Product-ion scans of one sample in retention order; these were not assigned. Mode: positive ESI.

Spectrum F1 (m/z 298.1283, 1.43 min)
102.054 <496> / 114.067 <504> / 178.084 <982> / 222.074 <591> / 262.071 <1000> / 263.088 <496> / 296.093 <1000> / 296.120 <660> / 296.156 <886> / 298.130 <808>

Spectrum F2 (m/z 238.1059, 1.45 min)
84.080 <178> / 120.082 <170> / 132.082 <265> / 148.076 <174> / 192.102 <597> / 193.105 <261> / 216.124 <166> / 220.133 <427> / 236.048 <166> / 238.108 <1000>

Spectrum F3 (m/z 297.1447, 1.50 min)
192.029 <275> / 192.100 <177> / 196.095 <94> / 244.059 <111> / 262.065 <105> / 278.141 <115> / 280.079 <186> / 282.104 <151> / 295.165 <385> / 297.146 <1000>

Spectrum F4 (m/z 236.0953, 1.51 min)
86.096 <1000> / 121.062 <605> / 123.043 <632> / 139.075 <645> / 156.103 <592> / 162.062 <816> / 190.058 <829> / 191.065 <698> / 191.116 <724> / 218.066 <579>

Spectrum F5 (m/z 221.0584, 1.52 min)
125.095 <108> / 134.057 <416> / 136.063 <76> / 158.064 <110> / 169.059 <136> / 185.078 <93> / 186.089 <240> / 197.108 <104> / 199.120 <100> / 221.060 <1000>

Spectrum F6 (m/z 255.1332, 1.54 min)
127.036 <305> / 140.033 <888> / 175.124 <1000> / 192.065 <477> / 195.086 <331> / 195.110 <305> / 198.110 <729> / 212.092 <311> / 218.163 <391> / 255.134 <610>

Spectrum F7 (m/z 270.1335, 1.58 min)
86.096 <142> / 131.089 <140> / 171.111 <274> / 180.100 <128> / 205.094 <285> / 224.128 <184> / 226.109 <131> / 233.127 <142> / 251.064 <207> / 270.133 <1000>

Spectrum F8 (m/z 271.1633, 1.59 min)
86.096 <40> / 128.104 <34> / 135.094 <36> / 136.074 <66> / 140.072 <36> / 179.120 <47> / 224.131 <37> / 252.086 <44> / 256.076 <48> / 271.165 <1000>

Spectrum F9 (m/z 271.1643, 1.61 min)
86.095 <26> / 136.074 <27> / 144.100 <20> / 178.090 <23> / 196.027 <21> / 248.104 <21> / 252.035 <21> / 252.133 <27> / 261.129 <22> / 271.163 <1000>

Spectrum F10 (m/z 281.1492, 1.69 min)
147.092 <147> / 149.073 <73> / 181.089 <72> / 208.070 <99> / 225.123 <73> / 262.077 <75> / 262.106 <101> / 266.087 <75> / 279.145 <145> / 281.148 <1000>

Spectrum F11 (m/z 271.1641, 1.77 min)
154.089 <52> / 208.098 <52> / 215.081 <49> / 224.106 <73> / 226.051 <56> / 229.038 <58> / 230.040 <54> / 252.088 <57> / 252.124 <74> / 271.164 <1000>

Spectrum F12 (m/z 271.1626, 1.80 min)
127.052 <109> / 131.078 <136> / 137.092 <118> / 154.091 <136> / 185.078 <148> / 188.055 <121> / 234.019 <136> / 235.133 <139> / 253.103 <179> / 271.164 <1000>

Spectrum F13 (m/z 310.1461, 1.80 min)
100.019 <7> / 104.998 <8> / 146.026 <167> / 147.028 <20> / 148.023 <8> / 197.081 <7> / 211.109 <11> / 264.142 <7> / 308.167 <21> / 310.146 <1000>

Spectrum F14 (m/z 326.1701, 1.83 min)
123.042 <114> / 184.042 <112> / 265.153 <124> / 280.164 <738> / 281.156 <128> / 309.145 <114> / 315.155 <120> / 324.119 <187> / 324.160 <380> / 326.166 <1000>

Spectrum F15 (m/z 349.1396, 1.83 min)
195.083 <199> / 198.079 <182> / 227.087 <206> / 311.101 <448> / 329.108 <312> / 331.126 <649> / 332.133 <201> / 347.122 <1000> / 347.175 <315> / 349.139 <535>

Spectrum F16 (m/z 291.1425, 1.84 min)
84.082 <238> / 112.085 <444> / 113.087 <160> / 130.085 <126> / 144.081 <556> / 163.039 <114> / 231.027 <165> / 244.096 <190> / 273.091 <229> / 291.141 <1000>

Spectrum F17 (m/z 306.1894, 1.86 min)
136.062 <89> / 228.160 <187> / 243.109 <87> / 246.171 <305> / 247.055 <84> / 252.158 <129> / 304.127 <91> / 304.163 <101> / 304.218 <97> / 306.191 <1000>

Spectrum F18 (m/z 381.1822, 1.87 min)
136.077 <72> / 182.116 <79> / 217.064 <175> / 249.089 <76> / 303.200 <76> / 361.167 <85> / 379.156 <89> / 379.194 <156> / 379.235 <101> / 381.180 <1000>

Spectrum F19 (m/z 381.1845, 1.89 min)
130.093 <198> / 145.064 <154> / 158.026 <161> / 213.120 <207> / 217.062 <346> / 266.086 <161> / 379.149 <228> / 379.182 <284> / 379.223 <185> / 381.186 <1000>

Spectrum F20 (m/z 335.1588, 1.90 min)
146.062 <101> / 192.094 <88> / 194.089 <94> / 235.107 <207> / 271.146 <101> / 291.171 <80> / 302.138 <86> / 333.149 <132> / 333.235 <94> / 335.158 <1000>

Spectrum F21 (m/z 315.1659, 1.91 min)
84.081 <85> / 114.065 <1000> / 166.060 <95> / 208.097 <94> / 210.111 <89> / 236.091 <239> / 253.116 <185> / 254.118 <81> / 313.148 <117> / 315.166 <597>

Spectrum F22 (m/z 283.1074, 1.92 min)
96.046 <133> / 118.063 <127> / 144.080 <357> / 146.059 <460> / 170.058 <252> / 188.069 <1000> / 265.114 <142> / 267.101 <129> / 281.133 <176> / 283.109 <630>

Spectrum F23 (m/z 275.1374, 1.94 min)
99.044 <197> / 165.052 <150> / 176.072 <143> / 182.085 <224> / 186.055 <163> / 190.041 <139> / 195.135 <150> / 228.159 <241> / 251.115 <259> / 275.140 <1000>

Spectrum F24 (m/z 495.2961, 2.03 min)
155.118 <168> / 192.063 <90> / 352.156 <83> / 381.214 <78> / 466.268 <102> / 475.274 <85> / 493.178 <95> / 493.222 <123> / 493.262 <135> / 495.299 <1000>

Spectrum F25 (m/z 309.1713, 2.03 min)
173.098 <267> / 245.123 <272> / 257.124 <261> / 263.127 <289> / 271.135 <289> / 282.154 <278> / 292.137 <278> / 307.123 <567> / 307.161 <1000> / 307.220 <283>

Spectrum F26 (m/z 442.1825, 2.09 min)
146.057 <72> / 167.068 <58> / 210.108 <58> / 213.942 <59> / 214.045 <730> / 215.046 <69> / 251.124 <1000> / 252.130 <99> / 440.145 <99> / 440.209 <95>

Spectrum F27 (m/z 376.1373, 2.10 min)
131.048 <213> / 135.069 <302> / 149.061 <264> / 300.170 <230> / 313.108 <357> / 330.111 <243> / 374.152 <472> / 374.180 <536> / 374.216 <438> / 376.133 <1000>

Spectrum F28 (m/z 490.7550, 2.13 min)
129.054 <379> / 135.043 <379> / 159.115 <680> / 181.047 <348> / 185.164 <344> / 196.097 <601> / 213.160 <360> / 417.724 <1000> / 488.245 <403> / 489.224 <383>

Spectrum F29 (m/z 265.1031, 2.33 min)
131.049 <686> / 165.076 <552> / 181.089 <582> / 203.075 <641> / 217.052 <552> / 238.107 <1000> / 246.047 <612> / 246.118 <612> / 248.089 <702> / 263.124 <597>

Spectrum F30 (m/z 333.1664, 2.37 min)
141.079 <206> / 154.083 <163> / 164.067 <306> / 245.092 <358> / 259.118 <455> / 287.097 <173> / 291.145 <1000> / 302.125 <504> / 313.109 <320> / 333.166 <672>

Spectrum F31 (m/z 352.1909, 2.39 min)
125.029 <304> / 155.082 <282> / 165.101 <341> / 248.140 <1000> / 253.132 <304> / 266.145 <327> / 333.151 <350> / 350.153 <377> / 350.201 <382> / 352.192 <886>

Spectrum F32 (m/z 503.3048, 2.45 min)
89.057 <346> / 133.083 <513> / 177.114 <812> / 221.138 <426> / 285.024 <531> / 327.192 <307> / 500.191 <373> / 501.191 <307> / 501.228 <281> / 503.308 <1000>

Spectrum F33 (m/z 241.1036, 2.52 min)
84.082 <74> / 97.058 <65> / 106.081 <60> / 116.069 <73> / 187.116 <102> / 193.157 <89> / 195.095 <65> / 209.082 <62> / 220.136 <67> / 241.104 <1000>

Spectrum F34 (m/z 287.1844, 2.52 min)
135.078 <342> / 156.010 <326> / 179.106 <1000> / 187.145 <427> / 233.153 <303> / 239.164 <727> / 243.147 <238> / 251.166 <648> / 269.176 <749> / 270.173 <309>

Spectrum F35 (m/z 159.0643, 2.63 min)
86.097 <124> / 99.045 <55> / 113.960 <65> / 114.969 <101> / 116.973 <72> / 146.960 <72> / 159.065 <1000>

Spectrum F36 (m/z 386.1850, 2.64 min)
125.061 <53> / 173.091 <49> / 182.049 <104> / 194.049 <163> / 276.128 <52> / 348.191 <83> / 366.184 <57> / 384.147 <50> / 384.238 <67> / 386.185 <1000>

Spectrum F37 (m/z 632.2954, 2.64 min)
206.118 <234> / 277.193 <342> / 305.152 <227> / 450.202 <196> / 467.230 <164> / 591.293 <180> / 614.286 <169> / 629.217 <171> / 629.324 <234> / 632.296 <1000>

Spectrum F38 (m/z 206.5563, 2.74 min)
96.044 <120> / 111.039 <162> / 135.078 <184> / 174.040 <94> / 176.049 <94> / 185.090 <94> / 190.040 <124> / 195.047 <1000> / 196.047 <113> / 204.049 <248>

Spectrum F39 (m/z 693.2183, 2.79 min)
213.121 <644> / 225.099 <220> / 283.100 <288> / 311.089 <301> / 329.111 <466> / 347.119 <394> / 658.241 <220> / 690.350 <1000> / 691.315 <263> / 691.346 <254>

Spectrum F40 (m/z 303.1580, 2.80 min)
84.081 <156> / 133.065 <1000> / 147.078 <163> / 173.095 <222> / 191.105 <144> / 239.102 <249> / 267.139 <309> / 287.204 <169> / 301.107 <130> / 301.164 <111>

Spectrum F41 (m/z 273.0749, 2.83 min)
123.043 <280> / 139.040 <179> / 153.023 <148> / 159.113 <170> / 178.187 <175> / 179.037 <428> / 195.142 <144> / 218.118 <148> / 220.186 <153> / 273.077 <1000>

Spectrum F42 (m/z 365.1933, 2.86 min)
175.117 <520> / 239.171 <582> / 269.150 <551> / 271.166 <847> / 309.209 <776> / 311.128 <612> / 346.199 <653> / 347.185 <653> / 363.174 <1000> / 363.220 <979>

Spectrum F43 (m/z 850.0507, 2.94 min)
273.038 <64> / 319.932 <105> / 451.234 <60> / 451.952 <67> / 675.976 <117> / 808.003 <1000> / 809.005 <187> / 810.010 <59> / 847.252 <63> / 850.044 <402>

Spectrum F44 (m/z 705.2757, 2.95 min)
443.156 <637> / 444.164 <195> / 461.168 <637> / 462.179 <177> / 578.216 <921> / 579.220 <419> / 616.218 <287> / 677.283 <249> / 703.297 <191> / 705.278 <1000>

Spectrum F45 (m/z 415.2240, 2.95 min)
137.058 <208> / 220.131 <450> / 237.159 <375> / 250.143 <392> / 251.143 <141> / 267.166 <215> / 283.052 <99> / 399.182 <93> / 413.247 <383> / 415.224 <1000>

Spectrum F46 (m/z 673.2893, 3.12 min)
228.068 <101> / 340.124 <87> / 343.162 <312> / 344.171 <520> / 346.175 <88> / 548.203 <137> / 657.269 <103> / 671.211 <106> / 671.299 <88> / 673.290 <1000>

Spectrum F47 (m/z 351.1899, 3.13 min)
124.073 <146> / 136.075 <288> / 142.083 <65> / 164.070 <1000> / 165.073 <66> / 182.081 <885> / 183.081 <69> / 219.111 <98> / 331.165 <79> / 351.194 <112>

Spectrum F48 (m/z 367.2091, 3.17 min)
84.081 <199> / 113.055 <205> / 126.092 <192> / 235.107 <285> / 281.186 <202> / 313.176 <240> / 333.208 <272> / 351.203 <212> / 365.165 <301> / 367.209 <1000>

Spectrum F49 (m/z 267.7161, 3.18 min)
81.071 <449> / 106.099 <551> / 156.078 <613> / 241.200 <888> / 243.130 <551> / 250.207 <1000> / 250.725 <439> / 252.086 <521> / 255.099 <408> / 266.103 <480>

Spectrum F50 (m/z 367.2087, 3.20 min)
180.098 <86> / 194.124 <82> / 269.192 <95> / 315.186 <107> / 348.223 <102> / 349.194 <128> / 350.182 <113> / 365.178 <177> / 365.209 <175> / 367.204 <1000>

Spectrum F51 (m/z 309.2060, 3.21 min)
99.083 <229> / 138.089 <375> / 150.054 <457> / 164.067 <326> / 272.127 <307> / 289.153 <513> / 290.141 <502> / 291.189 <288> / 307.163 <652> / 309.208 <1000>

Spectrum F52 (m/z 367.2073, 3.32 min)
213.170 <220> / 229.124 <167> / 243.135 <205> / 253.190 <178> / 254.198 <216> / 302.176 <167> / 349.191 <394> / 365.146 <273> / 365.178 <242> / 367.202 <1000>

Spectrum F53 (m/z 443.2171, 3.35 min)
121.065 <83> / 145.028 <111> / 148.111 <272> / 177.055 <1000> / 235.144 <280> / 267.165 <187> / 353.250 <87> / 441.250 <112> / 441.293 <124> / 443.217 <537>

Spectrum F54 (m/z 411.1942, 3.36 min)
145.027 <226> / 147.042 <197> / 177.055 <1000> / 235.062 <216> / 235.143 <162> / 265.151 <173> / 275.125 <284> / 291.117 <239> / 409.213 <205> / 411.190 <466>

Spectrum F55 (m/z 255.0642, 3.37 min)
93.074 <159> / 161.059 <159> / 167.048 <236> / 178.140 <136> / 181.076 <155> / 204.074 <173> / 222.092 <168> / 222.170 <132> / 246.127 <168> / 255.064 <1000>

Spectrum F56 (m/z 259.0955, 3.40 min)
123.044 <1000> / 124.047 <177> / 131.047 <372> / 149.061 <420> / 159.120 <75> / 196.088 <81> / 241.202 <66> / 246.122 <81> / 250.202 <78> / 259.098 <554>

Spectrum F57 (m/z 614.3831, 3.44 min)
410.306 <78> / 498.402 <46> / 499.390 <57> / 516.413 <413> / 517.411 <154> / 534.426 <1000> / 535.430 <272> / 536.433 <53> / 611.323 <55> / 614.380 <466>

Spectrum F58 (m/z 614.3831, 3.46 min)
499.395 <94> / 516.419 <184> / 517.415 <203> / 534.427 <1000> / 535.432 <299> / 558.258 <106> / 612.291 <144> / 612.331 <118> / 612.362 <105> / 614.382 <678>

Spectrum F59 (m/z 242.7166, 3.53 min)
81.070 <483> / 129.145 <374> / 135.117 <791> / 158.131 <406> / 161.131 <1000> / 173.062 <417> / 187.127 <396> / 210.172 <428> / 215.126 <517> / 234.165 <374>

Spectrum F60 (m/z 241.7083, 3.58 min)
85.093 <150> / 126.019 <157> / 159.111 <168> / 170.138 <171> / 186.146 <196> / 187.155 <318> / 193.169 <146> / 210.084 <150> / 233.197 <1000> / 239.177 <189>

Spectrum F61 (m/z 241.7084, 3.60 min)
81.067 <427> / 109.098 <302> / 126.019 <544> / 140.057 <272> / 159.119 <500> / 183.145 <279> / 192.156 <529> / 229.145 <257> / 233.191 <1000> / 239.178 <353>

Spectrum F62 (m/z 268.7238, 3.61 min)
177.051 <124> / 185.134 <122> / 199.144 <182> / 204.141 <113> / 233.191 <257> / 240.074 <124> / 242.210 <1000> / 249.201 <110> / 258.087 <152> / 267.193 <116>

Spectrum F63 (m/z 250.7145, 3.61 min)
135.114 <341> / 139.032 <273> / 145.099 <402> / 175.068 <303> / 185.136 <265> / 199.149 <515> / 219.189 <295> / 226.140 <273> / 233.200 <1000> / 242.214 <545>

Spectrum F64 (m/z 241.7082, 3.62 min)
126.111 <230> / 129.067 <230> / 145.102 <581> / 183.068 <230> / 187.157 <324> / 210.130 <351> / 213.165 <284> / 229.073 <297> / 231.119 <257> / 233.190 <1000>

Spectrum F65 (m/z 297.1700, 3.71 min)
83.086 <293> / 107.049 <177> / 126.090 <510> / 211.123 <295> / 269.126 <189> / 277.211 <223> / 283.144 <202> / 285.157 <404> / 295.236 <166> / 297.173 <1000>

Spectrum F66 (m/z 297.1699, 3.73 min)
83.085 <196> / 126.092 <423> / 164.074 <130> / 211.122 <206> / 212.130 <120> / 264.125 <158> / 280.710 <112> / 285.162 <265> / 295.233 <109> / 297.174 <1000>

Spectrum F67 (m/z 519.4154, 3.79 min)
119.086 <80> / 126.023 <85> / 159.116 <90> / 184.071 <232> / 448.344 <374> / 449.348 <90> / 462.254 <76> / 516.336 <83> / 517.348 <147> / 519.416 <1000>

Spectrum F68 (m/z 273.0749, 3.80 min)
123.042 <313> / 151.037 <153> / 153.018 <213> / 160.112 <177> / 188.093 <145> / 227.073 <301> / 231.114 <181> / 245.082 <217> / 255.059 <233> / 273.076 <1000>

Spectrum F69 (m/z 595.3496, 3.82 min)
344.171 <352> / 345.178 <501> / 462.266 <258> / 470.263 <490> / 478.262 <210> / 499.391 <261> / 517.403 <368> / 592.469 <354> / 593.332 <403> / 595.347 <1000>

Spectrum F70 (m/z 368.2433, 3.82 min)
86.099 <187> / 137.057 <510> / 163.072 <184> / 177.094 <264> / 261.185 <261> / 289.175 <504> / 307.191 <1000> / 348.213 <175> / 349.082 <163> / 366.210 <279>

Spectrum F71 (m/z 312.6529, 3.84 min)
123.043 <123> / 136.921 <153> / 157.130 <128> / 227.180 <121> / 242.098 <135> / 283.134 <1000> / 283.221 <140> / 292.140 <791> / 295.145 <209> / 301.144 <224>

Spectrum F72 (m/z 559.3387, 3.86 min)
425.351 <174> / 443.359 <280> / 461.371 <1000> / 462.372 <315> / 479.381 <222> / 520.307 <180> / 540.240 <161> / 556.197 <143> / 557.301 <242> / 557.393 <412>

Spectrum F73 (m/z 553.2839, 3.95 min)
121.102 <263> / 133.098 <257> / 149.096 <199> / 157.098 <272> / 455.307 <305> / 495.179 <230> / 534.217 <214> / 534.248 <260> / 551.347 <239> / 553.281 <1000>

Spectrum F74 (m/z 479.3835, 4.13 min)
131.084 <166> / 133.100 <175> / 269.190 <189> / 427.296 <209> / 443.263 <201> / 443.360 <170> / 445.300 <292> / 462.267 <228> / 477.287 <314> / 479.384 <1000>

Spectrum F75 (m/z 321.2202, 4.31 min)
169.098 <277> / 171.112 <173> / 172.120 <74> / 195.118 <292> / 213.126 <694> / 239.140 <101> / 241.152 <86> / 253.153 <79> / 277.196 <345> / 321.221 <1000>

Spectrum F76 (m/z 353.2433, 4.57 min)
105.067 <116> / 145.100 <129> / 169.097 <116> / 192.065 <95> / 194.058 <99> / 280.160 <88> / 299.199 <93> / 335.228 <112> / 351.210 <95> / 353.244 <1000>

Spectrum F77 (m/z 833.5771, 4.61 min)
353.250 <359> / 355.257 <196> / 371.262 <578> / 372.263 <215> / 387.257 <227> / 389.265 <1000> / 390.273 <384> / 407.277 <520> / 425.306 <161> / 830.393 <165>

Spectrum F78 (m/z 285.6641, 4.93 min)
178.095 <98> / 206.118 <103> / 215.114 <238> / 224.125 <1000> / 233.129 <433> / 242.137 <117> / 260.141 <87> / 263.148 <190> / 272.155 <243> / 274.158 <120>

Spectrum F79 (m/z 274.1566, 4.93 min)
81.071 <259> / 173.133 <435> / 191.101 <192> / 215.113 <228> / 224.125 <1000> / 233.131 <259> / 242.138 <301> / 250.151 <254> / 259.169 <373> / 269.109 <254>

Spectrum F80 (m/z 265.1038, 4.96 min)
224.119 <229> / 233.124 <114> / 242.135 <186> / 243.138 <83> / 251.141 <109> / 252.144 <63> / 253.804 <63> / 254.148 <68> / 263.153 <102> / 265.103 <1000>

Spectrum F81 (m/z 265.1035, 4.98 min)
206.114 <370> / 215.120 <193> / 224.122 <548> / 242.131 <145> / 244.142 <130> / 245.135 <304> / 251.094 <126> / 251.138 <163> / 254.149 <259> / 265.102 <1000>

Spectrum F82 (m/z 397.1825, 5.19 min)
209.132 <45> / 211.148 <59> / 212.155 <51> / 321.227 <55> / 375.688 <45> / 379.212 <60> / 379.251 <60> / 381.727 <50> / 395.285 <105> / 397.180 <1000>

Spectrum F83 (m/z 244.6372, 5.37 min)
133.104 <161> / 159.118 <180> / 183.085 <137> / 184.121 <168> / 191.100 <123> / 197.096 <130> / 217.070 <132> / 224.122 <139> / 233.128 <519> / 242.135 <1000>

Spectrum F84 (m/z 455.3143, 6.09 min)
119.083 <411> / 159.117 <543> / 161.129 <407> / 177.165 <425> / 187.146 <400> / 418.837 <532> / 427.845 <628> / 453.168 <668> / 453.334 <486> / 455.319 <1000>

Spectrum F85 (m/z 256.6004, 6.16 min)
84.079 <122> / 130.086 <260> / 131.173 <167> / 135.080 <181> / 192.105 <135> / 219.074 <142> / 224.125 <729> / 233.128 <1000> / 235.061 <132> / 247.113 <174>

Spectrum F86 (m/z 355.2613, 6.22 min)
105.068 <157> / 145.104 <175> / 189.168 <147> / 259.164 <127> / 261.217 <175> / 289.162 <137> / 325.258 <150> / 353.151 <221> / 353.275 <228> / 355.265 <1000>

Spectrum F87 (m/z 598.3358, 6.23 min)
146.060 <193> / 162.055 <464> / 190.050 <219> / 191.051 <74> / 208.059 <1000> / 209.061 <112> / 355.262 <435> / 356.262 <77> / 373.275 <68> / 562.316 <55>

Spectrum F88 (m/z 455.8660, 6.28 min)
396.328 <56> / 410.840 <1000> / 411.341 <558> / 411.843 <153> / 419.845 <578> / 420.346 <391> / 420.848 <86> / 428.851 <230> / 429.353 <76> / 439.319 <50>

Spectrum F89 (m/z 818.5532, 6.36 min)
285.243 <322> / 286.244 <74> / 408.252 <105> / 426.196 <41> / 426.261 <1000> / 427.262 <216> / 428.264 <43>

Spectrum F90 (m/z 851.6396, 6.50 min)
177.163 <205> / 187.147 <148> / 233.153 <248> / 247.168 <147> / 357.278 <211> / 423.325 <262> / 441.336 <621> / 442.340 <187> / 459.346 <1000> / 460.350 <288>

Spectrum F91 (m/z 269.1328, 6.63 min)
99.114 <192> / 111.118 <221> / 170.912 <256> / 188.921 <413> / 206.935 <331> / 210.959 <198> / 213.953 <1000> / 226.937 <512> / 244.947 <483> / 267.126 <221>

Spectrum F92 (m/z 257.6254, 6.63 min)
136.929 <538> / 154.941 <812> / 172.945 <490> / 190.965 <547> / 210.959 <453> / 215.186 <340> / 225.136 <358> / 228.974 <1000> / 246.990 <387> / 249.113 <425>

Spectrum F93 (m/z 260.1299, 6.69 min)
118.920 <276> / 129.101 <155> / 136.930 <529> / 154.937 <586> / 172.950 <1000> / 190.959 <581> / 210.960 <230> / 228.978 <264> / 239.149 <178> / 246.991 <385>

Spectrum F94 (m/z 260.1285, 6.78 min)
118.920 <385> / 136.930 <1000> / 154.946 <489> / 172.952 <695> / 190.958 <788> / 192.955 <408> / 210.965 <345> / 228.976 <362> / 249.118 <328> / 258.131 <443>

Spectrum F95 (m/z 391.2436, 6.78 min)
95.086 <47> / 107.085 <60> / 110.070 <34> / 167.065 <41> / 175.149 <39> / 205.085 <51> / 317.206 <37> / 389.197 <63> / 389.236 <52> / 391.246 <1000>

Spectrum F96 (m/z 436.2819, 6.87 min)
155.014 <239> / 189.161 <216> / 191.178 <359> / 199.146 <198> / 227.176 <184> / 299.261 <236> / 401.297 <181> / 418.263 <257> / 434.364 <376> / 436.281 <1000>

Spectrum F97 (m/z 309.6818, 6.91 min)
217.143 <126> / 248.137 <256> / 257.146 <232> / 258.149 <150> / 287.173 <156> / 293.205 <304> / 296.170 <340> / 298.176 <1000> / 298.675 <328> / 307.183 <180>

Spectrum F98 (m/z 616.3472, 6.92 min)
188.094 <75> / 243.023 <95> / 277.086 <173> / 286.066 <704> / 313.275 <137> / 531.309 <58> / 549.309 <60> / 598.342 <136> / 613.397 <65> / 616.350 <1000>

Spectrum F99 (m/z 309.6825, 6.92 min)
226.147 <185> / 248.142 <210> / 257.150 <272> / 259.167 <188> / 287.168 <175> / 296.171 <167> / 298.175 <1000> / 298.676 <361> / 299.183 <169> / 307.179 <329>

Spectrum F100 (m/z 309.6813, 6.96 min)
230.128 <121> / 239.138 <162> / 266.146 <149> / 287.163 <230> / 288.681 <292> / 289.179 <143> / 298.172 <1000> / 298.683 <247> / 299.180 <294> / 307.181 <186>

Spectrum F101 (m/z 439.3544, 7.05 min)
133.100 <990> / 173.131 <680> / 187.152 <749> / 189.165 <636> / 199.147 <631> / 203.179 <1000> / 205.190 <823> / 273.180 <660> / 299.256 <828> / 421.316 <803>

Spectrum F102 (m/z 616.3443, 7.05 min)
140.070 <153> / 142.027 <86> / 188.092 <128> / 243.025 <92> / 286.068 <705> / 287.068 <68> / 313.273 <376> / 580.325 <71> / 614.436 <69> / 616.349 <1000>

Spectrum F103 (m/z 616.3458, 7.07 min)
140.066 <115> / 204.086 <77> / 207.005 <143> / 243.027 <125> / 286.068 <471> / 313.274 <144> / 613.352 <77> / 613.408 <87> / 614.357 <87> / 616.345 <1000>

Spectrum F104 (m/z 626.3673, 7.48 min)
207.002 <57> / 243.020 <80> / 268.056 <62> / 286.068 <858> / 287.071 <78> / 292.298 <443> / 293.301 <163> / 310.304 <60> / 534.319 <311> / 626.367 <1000>

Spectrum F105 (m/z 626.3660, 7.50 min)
207.003 <54> / 243.026 <75> / 286.067 <631> / 287.071 <80> / 292.298 <399> / 293.298 <72> / 390.277 <48> / 534.316 <175> / 535.319 <99> / 626.367 <1000>

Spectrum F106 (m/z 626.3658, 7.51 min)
268.056 <99> / 286.068 <770> / 287.071 <62> / 292.299 <432> / 293.301 <108> / 310.310 <75> / 390.279 <115> / 534.317 <197> / 535.325 <72> / 626.368 <1000>

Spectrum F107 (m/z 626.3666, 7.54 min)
116.070 <96> / 243.024 <126> / 286.068 <474> / 292.298 <365> / 310.312 <114> / 534.314 <198> / 535.317 <82> / 623.032 <141> / 623.362 <96> / 626.368 <1000>

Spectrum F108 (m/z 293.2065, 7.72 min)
85.033 <194> / 151.111 <162> / 161.127 <194> / 201.995 <154> / 259.168 <158> / 259.210 <174> / 272.142 <138> / 273.139 <231> / 277.213 <1000> / 289.186 <194>

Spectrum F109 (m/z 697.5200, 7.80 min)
163.058 <18> / 266.118 <48> / 298.242 <18> / 355.238 <23> / 429.234 <19> / 433.253 <20> / 694.488 <22> / 695.346 <26> / 695.487 <23> / 697.523 <1000>

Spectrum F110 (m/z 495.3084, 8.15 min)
95.086 <60> / 98.984 <276> / 155.010 <1000> / 173.020 <357> / 229.046 <496> / 247.057 <90> / 249.257 <44> / 327.290 <47> / 495.309 <598>

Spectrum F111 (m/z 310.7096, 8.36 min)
231.161 <270> / 240.162 <311> / 249.169 <169> / 292.260 <413> / 293.272 <143> / 299.202 <1000> / 299.706 <247> / 308.207 <254> / 308.707 <138> / 309.129 <241>

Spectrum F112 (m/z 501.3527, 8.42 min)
119.087 <11> / 145.055 <10> / 177.056 <11> / 203.176 <10> / 486.332 <11> / 498.342 <17> / 498.378 <11> / 499.217 <9> / 499.328 <122> / 501.355 <1000>

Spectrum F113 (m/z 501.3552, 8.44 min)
177.052 <57> / 498.355 <34> / 499.324 <499> / 499.383 <35> / 499.431 <25> / 501.355 <1000>

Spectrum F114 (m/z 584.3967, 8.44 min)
175.108 <122> / 179.071 <115> / 445.363 <158> / 477.332 <126> / 479.347 <116> / 566.388 <1000> / 567.384 <388> / 581.352 <173> / 582.388 <119> / 584.395 <373>

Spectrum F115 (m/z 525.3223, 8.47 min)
155.012 <77> / 184.072 <82> / 353.303 <1000> / 354.309 <217> / 489.293 <102> / 507.309 <114> / 525.326 <98>

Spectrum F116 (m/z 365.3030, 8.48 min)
85.101 <53> / 123.043 <1000> / 319.228 <120> / 347.294 <403> / 348.292 <93> / 363.292 <46> / 365.302 <557>

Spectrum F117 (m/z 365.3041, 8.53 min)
123.044 <1000> / 137.061 <121> / 319.223 <161> / 347.295 <318> / 348.290 <42> / 365.303 <476>

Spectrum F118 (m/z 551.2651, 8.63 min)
177.054 <38> / 423.250 <31> / 435.220 <47> / 436.229 <29> / 451.254 <30> / 508.251 <31> / 523.272 <131> / 524.275 <30> / 549.399 <32> / 551.266 <1000>

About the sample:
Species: Mus musculus
Mass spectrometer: Bruker impact HD (Q-TOF)
Preparation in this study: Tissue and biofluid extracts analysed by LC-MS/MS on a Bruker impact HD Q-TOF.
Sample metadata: material: feces; time: embryonic day 17.5; treatment: poly(I:C) (maternal immune stimulation)
Study: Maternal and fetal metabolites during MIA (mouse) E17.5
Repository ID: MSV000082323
